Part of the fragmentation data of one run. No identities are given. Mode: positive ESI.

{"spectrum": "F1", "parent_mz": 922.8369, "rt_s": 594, "peakList": [[574.490, 92], [575.496, 130], [598.489, 154], [599.498, 351], [600.504, 474], [601.509, 513], [602.518, 90], [603.525, 279], [605.548, 322], [607.557, 96], [620.532, 88], [621.535, 133], [623.497, 272], [624.503, 554], [625.509, 794], [626.518, 171], [627.522, 249], [648.561, 71], [649.566, 90], [651.521, 95], [887.746, 91], [905.747, 1000]]}

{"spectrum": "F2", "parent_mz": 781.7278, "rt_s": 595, "peakList": [[481.422, 562], [482.428, 813], [493.419, 119], [494.425, 223], [495.439, 168], [496.442, 322], [507.438, 601], [508.441, 969], [509.452, 255], [510.455, 502], [521.454, 529], [522.459, 1000], [535.469, 403], [536.472, 825], [537.481, 118], [538.491, 245], [550.489, 315], [563.498, 320], [564.503, 855], [577.515, 127], [578.518, 368], [592.534, 170]]}

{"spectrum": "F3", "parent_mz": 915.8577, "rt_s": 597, "peakList": [[88.114, 1000], [89.117, 109], [602.519, 42], [603.532, 174], [604.536, 351], [616.503, 29], [898.755, 111]]}

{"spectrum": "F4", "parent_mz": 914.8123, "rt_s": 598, "peakList": [[88.114, 220], [277.215, 6], [533.421, 5], [577.512, 10], [599.507, 6], [601.515, 26], [602.537, 6], [603.531, 263], [605.537, 7], [614.481, 8], [615.494, 23], [616.501, 6], [617.505, 8], [797.650, 6], [879.713, 6], [879.753, 8], [897.744, 93], [914.809, 1000]]}

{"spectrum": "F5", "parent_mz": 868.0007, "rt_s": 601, "peakList": [[88.113, 1000], [89.117, 272], [90.120, 27], [116.143, 84], [551.488, 36], [552.514, 36], [566.501, 36], [576.502, 40], [578.523, 55], [579.523, 33], [580.532, 85], [585.575, 29], [594.510, 74], [597.494, 30], [608.581, 30], [850.749, 86]]}

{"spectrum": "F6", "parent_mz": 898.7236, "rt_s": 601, "peakList": [[261.221, 41], [262.225, 29], [263.237, 37], [337.274, 26], [339.289, 25], [574.488, 26], [575.496, 29], [576.505, 25], [577.506, 27], [597.486, 137], [598.490, 421], [599.497, 743], [600.504, 870], [601.509, 1000], [602.521, 401], [603.524, 431], [626.521, 24], [627.525, 34], [863.736, 114], [880.744, 69], [881.747, 939], [895.900, 35]]}

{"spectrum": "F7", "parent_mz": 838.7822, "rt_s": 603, "peakList": [[59.065, 13], [88.114, 190], [496.436, 12], [496.468, 24], [521.458, 228], [522.460, 31], [523.473, 186], [539.470, 13], [540.505, 19], [547.468, 278], [549.489, 260], [551.495, 19], [551.518, 26], [575.502, 269], [577.519, 133], [578.518, 56], [579.528, 59], [603.537, 205], [607.569, 34], [623.507, 21], [773.547, 46], [838.775, 1000]]}

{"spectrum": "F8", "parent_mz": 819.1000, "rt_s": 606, "peakList": [[95.091, 53], [519.440, 494], [521.426, 124], [521.462, 698], [521.491, 124], [523.471, 465], [534.524, 282], [545.424, 190], [545.454, 411], [547.464, 190], [547.476, 1000], [549.486, 190], [551.500, 191], [562.560, 193], [573.487, 811], [575.490, 520], [575.514, 162], [580.573, 130], [601.499, 133], [601.520, 531], [801.671, 307]]}

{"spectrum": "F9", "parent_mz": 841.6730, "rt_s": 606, "peakList": [[262.247, 125], [585.567, 94], [825.690, 1000]]}

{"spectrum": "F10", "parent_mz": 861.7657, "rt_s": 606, "peakList": [[59.064, 9], [561.482, 79], [562.488, 137], [563.499, 88], [564.507, 120], [573.490, 15], [574.479, 10], [574.499, 11], [575.503, 42], [576.505, 63], [577.509, 9], [578.528, 12], [587.493, 32], [588.510, 43], [589.517, 24], [590.520, 50], [601.515, 44], [602.521, 96], [826.739, 8], [844.752, 40], [858.998, 8], [861.765, 1000]]}

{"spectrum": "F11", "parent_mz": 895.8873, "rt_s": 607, "peakList": [[88.120, 273], [189.156, 160], [548.467, 455], [549.489, 546], [550.487, 410], [574.476, 93], [574.505, 186], [575.502, 605], [597.476, 475], [598.514, 285], [599.515, 238], [600.500, 285], [601.529, 1000], [622.497, 775], [623.500, 436], [877.705, 115], [878.711, 576], [879.726, 345], [895.893, 349]]}

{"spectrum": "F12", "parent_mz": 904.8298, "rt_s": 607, "peakList": [[88.113, 47], [102.129, 313], [602.518, 12], [622.485, 46], [623.501, 12], [624.496, 48], [901.848, 11], [904.821, 1000]]}

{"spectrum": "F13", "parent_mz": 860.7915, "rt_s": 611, "peakList": [[263.236, 28], [561.486, 1000], [563.502, 929], [573.485, 201], [575.500, 482], [587.501, 222], [589.517, 421], [601.517, 625], [603.535, 44], [843.740, 160]]}

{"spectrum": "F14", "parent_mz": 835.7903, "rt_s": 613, "peakList": [[263.236, 32], [535.469, 251], [536.473, 433], [537.485, 461], [538.489, 826], [547.472, 82], [548.472, 169], [549.488, 125], [550.488, 234], [561.485, 490], [562.489, 1000], [563.499, 163], [564.505, 341], [575.501, 404], [576.504, 901], [577.514, 46], [578.521, 97], [589.517, 82], [590.519, 224], [592.534, 27], [604.536, 47], [818.729, 54]]}

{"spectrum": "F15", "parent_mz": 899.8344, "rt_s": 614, "peakList": [[261.221, 49], [263.237, 49], [265.252, 34], [339.289, 52], [575.501, 87], [576.505, 154], [577.517, 36], [578.520, 61], [597.486, 39], [598.489, 79], [599.499, 699], [600.503, 962], [601.515, 715], [602.518, 985], [603.533, 261], [604.534, 459], [625.516, 76], [626.520, 177], [628.534, 49], [864.747, 147], [882.756, 1000], [896.910, 39]]}

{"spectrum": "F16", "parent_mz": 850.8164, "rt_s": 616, "peakList": [[265.251, 22], [549.486, 361], [550.490, 985], [551.493, 1000], [552.505, 122], [553.509, 118], [575.502, 228], [576.505, 744], [577.509, 925], [578.521, 459], [579.524, 525], [603.533, 62], [604.537, 254], [605.540, 340], [833.746, 95]]}

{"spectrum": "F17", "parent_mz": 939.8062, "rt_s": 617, "peakList": [[59.065, 18], [116.107, 12], [601.509, 35], [639.544, 29], [640.527, 14], [642.554, 51], [651.556, 22], [854.718, 110], [854.753, 28], [857.720, 17], [879.751, 17], [922.789, 87], [939.803, 1000]]}

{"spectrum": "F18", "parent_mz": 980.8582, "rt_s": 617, "peakList": [[74.099, 11], [83.090, 10], [99.093, 6], [100.113, 46], [551.499, 15], [638.507, 8], [920.647, 19], [920.720, 10], [927.778, 19], [963.725, 10], [963.892, 10], [980.860, 1000]]}

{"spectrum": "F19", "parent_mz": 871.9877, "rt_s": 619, "peakList": [[263.265, 497], [572.475, 98], [573.471, 293], [573.502, 293], [574.478, 245], [574.499, 440], [575.484, 294], [575.500, 147], [589.488, 297], [598.500, 300], [599.479, 200], [600.503, 1000], [853.738, 238]]}

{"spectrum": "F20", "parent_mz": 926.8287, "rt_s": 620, "peakList": [[339.289, 91], [340.291, 93], [576.506, 98], [577.509, 91], [578.519, 269], [579.525, 246], [599.505, 109], [601.517, 249], [602.521, 75], [603.529, 445], [604.536, 684], [605.539, 674], [625.516, 165], [626.518, 556], [627.527, 1000], [628.533, 84], [629.542, 368], [651.522, 56], [652.532, 205], [653.538, 301], [891.775, 101], [909.775, 988]]}

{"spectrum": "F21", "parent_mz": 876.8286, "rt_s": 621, "peakList": [[263.238, 31], [264.240, 26], [265.251, 26], [575.503, 330], [576.506, 850], [577.510, 1000], [578.521, 707], [579.524, 709], [601.518, 245], [602.521, 802], [603.524, 925], [604.537, 123], [605.540, 143], [841.752, 50], [859.763, 275], [873.982, 34]]}

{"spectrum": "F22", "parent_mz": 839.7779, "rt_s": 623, "peakList": [[537.483, 31], [538.485, 105], [539.492, 137], [540.498, 89], [550.500, 12], [551.491, 44], [552.494, 26], [552.513, 11], [553.513, 21], [554.513, 22], [563.505, 24], [564.503, 108], [565.511, 185], [566.509, 162], [568.533, 15], [578.522, 45], [579.527, 103], [580.507, 10], [580.536, 61], [593.544, 30], [594.544, 25], [839.774, 1000]]}

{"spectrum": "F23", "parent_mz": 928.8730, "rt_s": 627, "peakList": [[289.252, 29], [578.523, 52], [579.525, 46], [599.503, 49], [600.505, 139], [601.512, 232], [602.522, 186], [603.529, 361], [604.537, 371], [605.540, 362], [627.533, 239], [628.537, 746], [629.542, 1000], [630.552, 332], [631.556, 421], [632.569, 33], [633.571, 42], [654.552, 38], [655.555, 59], [893.781, 125], [910.794, 30], [911.795, 759]]}

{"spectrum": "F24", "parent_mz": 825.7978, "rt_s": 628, "peakList": [[523.470, 85], [524.474, 159], [551.501, 498], [552.505, 1000], [579.534, 52], [580.535, 133]]}

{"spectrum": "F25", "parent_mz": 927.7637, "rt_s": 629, "peakList": [[315.267, 78], [339.287, 50], [577.516, 296], [578.520, 576], [599.496, 43], [600.504, 81], [601.516, 61], [602.519, 107], [603.531, 252], [604.534, 420], [606.550, 65], [625.515, 67], [626.519, 143], [627.531, 517], [628.534, 1000], [629.546, 145], [630.549, 240], [632.565, 48], [653.547, 248], [654.550, 552], [892.781, 140], [910.788, 972]]}

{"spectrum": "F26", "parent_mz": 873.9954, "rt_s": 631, "peakList": [[573.481, 170], [574.496, 489], [575.506, 559], [576.493, 770], [576.518, 682], [577.516, 256], [578.511, 384], [599.492, 130], [599.511, 413], [600.466, 130], [600.510, 1000], [601.534, 305], [602.511, 87], [602.542, 174], [617.509, 132], [856.745, 493]]}

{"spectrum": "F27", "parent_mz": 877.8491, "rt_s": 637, "peakList": [[265.253, 30], [575.503, 153], [576.505, 281], [577.517, 727], [578.519, 1000], [579.533, 117], [580.536, 211], [603.533, 523], [604.536, 855], [605.549, 27], [606.551, 57], [860.776, 81], [874.990, 22]]}

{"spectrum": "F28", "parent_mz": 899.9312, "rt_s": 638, "peakList": [[339.291, 40], [340.295, 25], [575.506, 32], [576.498, 34], [577.514, 85], [578.523, 165], [599.501, 387], [600.505, 801], [601.516, 468], [602.520, 1000], [603.535, 123], [604.535, 166], [617.543, 37], [626.523, 64], [882.759, 506]]}

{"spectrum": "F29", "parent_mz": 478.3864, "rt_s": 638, "peakList": [[88.114, 1000], [478.387, 589]]}

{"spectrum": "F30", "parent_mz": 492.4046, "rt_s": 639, "peakList": [[88.112, 34], [102.129, 1000], [419.231, 20], [475.295, 54]]}

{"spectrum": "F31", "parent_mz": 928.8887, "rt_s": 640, "peakList": [[263.238, 33], [265.253, 28], [289.254, 58], [339.290, 43], [341.305, 23], [577.519, 93], [579.535, 40], [599.502, 403], [601.518, 579], [603.533, 420], [605.549, 492], [627.533, 587], [629.548, 1000], [631.564, 848], [633.581, 126], [655.565, 138], [893.792, 110], [911.803, 619], [925.863, 32]]}

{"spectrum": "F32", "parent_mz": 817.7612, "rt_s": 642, "peakList": [[141.164, 28], [184.076, 27], [535.509, 495], [537.522, 701], [546.462, 37], [547.471, 83], [549.492, 120], [561.474, 47], [561.523, 704], [563.537, 837], [575.474, 19], [575.500, 256], [589.519, 29], [589.560, 231], [591.563, 53], [817.756, 1000]]}

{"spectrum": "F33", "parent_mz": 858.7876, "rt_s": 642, "peakList": [[240.268, 28], [573.486, 92], [575.500, 130], [601.517, 1000], [841.758, 21], [858.778, 527]]}

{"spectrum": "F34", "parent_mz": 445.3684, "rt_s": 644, "peakList": [[57.074, 146], [89.058, 182], [151.073, 356], [307.298, 169], [316.185, 344], [362.229, 919], [399.366, 193], [428.304, 1000]]}

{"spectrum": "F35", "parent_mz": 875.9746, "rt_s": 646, "peakList": [[263.236, 23], [575.500, 586], [576.505, 1000], [577.517, 363], [578.519, 771], [601.518, 380], [602.520, 790], [603.531, 87], [604.535, 174], [840.746, 21], [858.758, 183]]}

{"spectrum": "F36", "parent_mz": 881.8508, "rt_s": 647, "peakList": [[551.495, 38], [552.500, 48], [553.507, 21], [577.516, 103], [578.519, 493], [579.524, 914], [580.529, 1000], [581.538, 725], [582.541, 516], [605.546, 84], [606.550, 451], [607.554, 817], [608.557, 752], [864.795, 39]]}

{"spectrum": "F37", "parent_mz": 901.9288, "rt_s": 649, "peakList": [[599.500, 22], [600.506, 50], [601.518, 509], [602.521, 1000], [603.533, 279], [604.536, 518], [628.535, 27], [866.772, 28], [884.772, 220]]}

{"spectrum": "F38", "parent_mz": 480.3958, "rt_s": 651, "peakList": [[88.113, 773], [89.118, 277], [397.229, 18], [480.391, 1000]]}

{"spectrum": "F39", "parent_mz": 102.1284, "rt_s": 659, "peakList": [[53.005, 9], [57.074, 7], [58.069, 66], [60.048, 132], [60.085, 351], [72.083, 15], [74.099, 48], [102.129, 1000]]}

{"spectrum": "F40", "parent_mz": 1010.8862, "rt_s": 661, "peakList": [[599.505, 127], [601.517, 350], [603.527, 242], [627.529, 180], [629.543, 83], [652.517, 134], [653.539, 75], [661.591, 68], [662.619, 128], [663.630, 77], [683.607, 77], [685.605, 85], [687.627, 146], [688.625, 219], [689.640, 261], [710.627, 93], [711.620, 762], [713.635, 535], [715.672, 89], [881.798, 69], [975.855, 124], [993.877, 1000]]}

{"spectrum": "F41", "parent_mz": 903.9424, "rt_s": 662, "peakList": [[601.517, 61], [602.521, 125], [603.533, 548], [604.537, 1000], [605.547, 69], [606.552, 123], [886.788, 85]]}

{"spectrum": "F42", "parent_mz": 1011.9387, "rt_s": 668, "peakList": [[599.497, 179], [600.509, 225], [601.523, 82], [602.523, 110], [625.514, 81], [626.518, 132], [627.537, 99], [628.534, 165], [653.545, 61], [656.565, 67], [661.605, 82], [662.614, 179], [687.626, 139], [688.630, 265], [710.616, 72], [711.624, 187], [712.625, 525], [713.640, 273], [714.641, 716], [716.661, 144], [976.864, 85], [994.887, 1000]]}

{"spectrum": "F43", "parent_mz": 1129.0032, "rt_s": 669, "peakList": [[261.221, 31], [547.471, 19], [549.484, 22], [551.501, 28], [573.484, 166], [575.501, 132], [577.518, 145], [599.501, 152], [601.516, 81], [603.531, 41], [829.722, 84], [837.729, 45], [855.740, 594], [857.756, 25], [883.770, 29], [1111.971, 21], [1129.004, 1000]]}

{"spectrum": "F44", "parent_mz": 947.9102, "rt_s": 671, "peakList": [[88.114, 75], [548.476, 58], [575.502, 294], [576.504, 475], [589.521, 59], [590.518, 87], [603.532, 276], [604.536, 465], [618.553, 126], [634.582, 108], [645.578, 86], [646.583, 212], [647.594, 462], [648.598, 1000], [649.609, 297], [650.613, 625], [662.615, 71], [673.610, 207], [674.613, 537], [676.630, 158], [702.645, 72], [930.859, 67]]}

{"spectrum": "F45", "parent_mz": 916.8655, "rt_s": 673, "peakList": [[549.481, 21], [573.486, 42], [575.497, 30], [577.516, 29], [587.534, 25], [589.561, 43], [591.570, 34], [593.587, 19], [601.516, 142], [603.534, 77], [617.584, 626], [619.599, 849], [629.545, 40], [631.567, 31], [643.602, 118], [645.617, 242], [659.602, 18], [671.632, 54], [899.835, 237], [916.859, 1000]]}

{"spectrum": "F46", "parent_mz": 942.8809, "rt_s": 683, "peakList": [[88.114, 26], [322.351, 12], [324.365, 16], [350.377, 14], [573.486, 17], [575.501, 299], [577.518, 76], [593.585, 23], [601.517, 456], [603.531, 262], [621.613, 26], [629.544, 43], [631.564, 14], [643.592, 14], [657.577, 64], [659.591, 94], [669.608, 11], [685.612, 81], [925.831, 14], [925.863, 16], [942.872, 1000]]}

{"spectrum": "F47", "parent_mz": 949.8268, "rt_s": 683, "peakList": [[549.486, 122], [550.488, 166], [563.500, 68], [564.502, 94], [577.516, 417], [578.521, 591], [591.534, 50], [592.538, 97], [605.549, 116], [606.551, 190], [620.570, 61], [647.592, 129], [648.598, 270], [649.611, 534], [650.614, 1000], [662.616, 93], [675.627, 329], [676.629, 877], [678.643, 75], [690.645, 81], [703.664, 50], [704.664, 137]]}

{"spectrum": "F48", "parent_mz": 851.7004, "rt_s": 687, "peakList": [[549.487, 45], [550.487, 93], [551.501, 269], [552.505, 372], [576.502, 32], [577.515, 592], [578.520, 1000], [580.537, 22], [605.551, 23], [606.553, 28], [778.734, 25], [851.701, 483]]}

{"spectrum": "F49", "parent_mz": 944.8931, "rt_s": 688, "peakList": [[88.114, 62], [575.503, 42], [577.519, 31], [591.575, 15], [601.518, 103], [603.537, 32], [645.618, 591], [647.631, 730], [671.632, 143], [673.647, 131], [927.869, 148], [944.884, 1000]]}

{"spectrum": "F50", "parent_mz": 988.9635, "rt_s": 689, "peakList": [[265.253, 22], [577.519, 57], [603.533, 650], [605.549, 131], [631.564, 122], [633.580, 61], [659.596, 46], [661.611, 137], [687.628, 164], [689.641, 1000], [691.658, 33], [715.658, 70], [971.897, 61]]}

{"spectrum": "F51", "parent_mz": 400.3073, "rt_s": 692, "peakList": [[57.072, 28], [73.033, 96], [88.114, 814], [89.060, 35], [121.065, 147], [133.089, 256], [165.089, 112], [209.117, 81], [271.155, 1000], [277.217, 83], [327.206, 411], [355.195, 229], [383.283, 728], [400.302, 630]]}

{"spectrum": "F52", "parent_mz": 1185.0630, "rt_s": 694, "peakList": [[263.237, 8], [341.303, 6], [575.496, 9], [577.523, 7], [599.503, 13], [601.514, 211], [603.531, 137], [605.547, 137], [607.576, 7], [629.546, 19], [631.565, 18], [633.587, 9], [865.745, 8], [867.775, 9], [883.774, 83], [885.786, 145], [902.810, 5], [911.793, 47], [1020.903, 6], [1168.011, 6], [1168.048, 7], [1185.070, 1000]]}

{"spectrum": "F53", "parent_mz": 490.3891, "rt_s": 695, "peakList": [[60.089, 14], [83.088, 51], [88.114, 70], [100.114, 427], [102.127, 34], [102.133, 19], [473.326, 60], [490.393, 1000]]}

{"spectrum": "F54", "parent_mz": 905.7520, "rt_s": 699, "peakList": [[577.520, 8], [578.520, 13], [601.517, 8], [603.532, 66], [604.535, 129], [605.546, 136], [606.550, 202], [607.560, 7], [608.563, 6], [623.500, 17], [625.514, 8], [631.564, 6], [632.567, 16], [888.806, 10], [905.754, 1000]]}

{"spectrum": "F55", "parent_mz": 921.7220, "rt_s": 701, "peakList": [[535.510, 12], [563.536, 50], [564.544, 49], [577.519, 71], [578.522, 84], [591.571, 43], [592.575, 52], [619.591, 26], [620.604, 40], [621.617, 330], [622.618, 577], [633.575, 14], [634.582, 27], [647.635, 253], [648.633, 483], [649.644, 34], [650.622, 18], [650.652, 57], [675.657, 34], [676.667, 37], [904.878, 169], [921.730, 1000]]}

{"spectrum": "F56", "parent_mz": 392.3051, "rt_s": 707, "peakList": [[71.088, 33], [121.028, 22], [149.024, 1000], [150.027, 509], [167.035, 109], [168.038, 52], [271.940, 26], [279.160, 40], [280.165, 75], [296.916, 21], [314.923, 21]]}

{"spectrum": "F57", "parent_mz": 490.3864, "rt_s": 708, "peakList": [[83.088, 43], [84.083, 33], [88.114, 93], [100.113, 741], [310.162, 21], [323.180, 64], [361.204, 158], [389.168, 70], [403.106, 215], [407.197, 168], [455.338, 51], [473.329, 26], [473.351, 78], [490.393, 1000]]}

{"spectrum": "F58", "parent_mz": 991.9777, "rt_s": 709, "peakList": [[550.488, 22], [577.517, 334], [578.521, 450], [605.549, 383], [606.552, 604], [633.580, 40], [634.581, 73], [661.612, 35], [662.614, 85], [689.642, 323], [690.646, 688], [691.658, 465], [692.661, 1000], [717.674, 224], [718.677, 605], [720.693, 23], [746.710, 25], [974.917, 32], [988.771, 23]]}

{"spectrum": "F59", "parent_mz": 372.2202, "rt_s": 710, "peakList": [[73.032, 26], [88.116, 29], [88.124, 29], [89.062, 142], [133.084, 141], [165.074, 59], [177.112, 81], [208.956, 44], [327.197, 28], [327.210, 174], [355.103, 29], [355.121, 144], [355.191, 648], [372.224, 1000]]}

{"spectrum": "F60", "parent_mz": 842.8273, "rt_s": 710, "peakList": [[109.098, 7], [236.238, 16], [263.253, 8], [264.269, 165], [351.132, 9], [521.455, 35], [545.454, 65], [545.471, 14], [547.473, 79], [571.467, 42], [575.495, 12], [586.592, 131], [597.470, 16], [597.491, 41], [599.508, 35], [614.621, 28], [614.632, 16], [784.603, 9], [807.673, 18], [825.691, 73], [825.728, 32], [842.825, 1000]]}

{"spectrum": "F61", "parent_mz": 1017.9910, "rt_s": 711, "peakList": [[575.502, 24], [576.505, 33], [603.533, 378], [604.537, 522], [631.564, 48], [632.568, 76], [660.602, 30], [688.631, 43], [689.638, 22], [690.643, 61], [715.657, 35], [716.662, 92], [717.674, 471], [718.677, 1000], [719.687, 59], [720.693, 136], [744.693, 30], [1000.934, 43]]}

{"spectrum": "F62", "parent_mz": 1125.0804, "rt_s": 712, "peakList": [[262.249, 25], [264.269, 48], [586.594, 73], [606.618, 20], [612.612, 75], [614.619, 30], [756.727, 30], [784.742, 102], [840.816, 179], [842.829, 312], [844.855, 61], [868.842, 772], [870.853, 103], [870.884, 38], [896.876, 84], [1125.075, 1000]]}

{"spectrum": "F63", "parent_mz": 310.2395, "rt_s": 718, "peakList": [[88.113, 817], [101.064, 58], [102.130, 50], [117.017, 185], [143.103, 98], [163.076, 68], [181.085, 382], [183.193, 100], [223.105, 49], [223.164, 49], [225.160, 49], [227.147, 62], [237.110, 181], [249.103, 91], [250.146, 91], [268.164, 81], [292.188, 113], [293.121, 232], [293.142, 63], [293.172, 345], [293.210, 151], [310.238, 1000]]}

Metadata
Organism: Homo sapiens
Treatment: before acute exercise
Method: QTOF positive mode
Material: subcutaneous adipose tissue
Data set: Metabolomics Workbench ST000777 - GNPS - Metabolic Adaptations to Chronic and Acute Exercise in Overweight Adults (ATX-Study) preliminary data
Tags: Metabolomics Workbench, ST000777, MS analysis
Accession: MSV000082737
